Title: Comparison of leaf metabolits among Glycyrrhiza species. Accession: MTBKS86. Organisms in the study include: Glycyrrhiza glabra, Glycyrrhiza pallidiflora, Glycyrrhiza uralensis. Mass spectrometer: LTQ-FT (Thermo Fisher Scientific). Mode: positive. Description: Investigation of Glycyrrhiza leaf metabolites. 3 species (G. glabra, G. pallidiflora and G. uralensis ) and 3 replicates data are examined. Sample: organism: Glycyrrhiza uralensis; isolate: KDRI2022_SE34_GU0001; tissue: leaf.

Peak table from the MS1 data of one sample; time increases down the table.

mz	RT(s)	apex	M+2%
1153.236	2043	2.1e4	-
224.549	2043	2.0e4	-
459.596	2043	2.0e4	-
225.056	2043	1.7e4	-
459.581	2043	1.7e4	-
377.042	2044	4.0e4	-
224.556	2044	3.0e4	-
1075.388	2044	2.3e4	-
914.181	2044	2.2e4	-
644.285	2046	5.5e4	-
366.174	2046	4.2e4	-
644.302	2046	4.0e4	-
649.241	2047	5.4e4	-
1058.386	2047	2.0e4	-
609.272	2048	4.1e4	-
819.233	2048	3.5e4	-
507.165	2050	6.5e4	-
519.114	2050	4.3e4	-
479.119	2050	3.5e4	-
366.167	2050	3.0e4	-
1003.213	2050	2.8e4	-
380.032	2051	6.7e4	-
435.129	2051	6.2e4	-
459.148	2051	3.7e4	-
379.039	2051	3.2e4	-
371.122	2051	3.1e4	-
823.256	2051	2.2e4	-
266.565	2053	5.1e4	-
377.042	2053	4.2e4	-
1141.404	2053	3.3e4	-
266.560	2053	3.1e4	-
693.192	2053	2.4e4	-
475.112	2053	2.2e4	-
371.128	2053	2.2e4	-
266.567	2053	2.0e4	-
481.130	2053	1.9e4	-
933.267	2054	3.5e4	-
555.103	2054	2.4e4	-
543.242	2056	6.4e4	-
496.182	2056	5.9e4	-
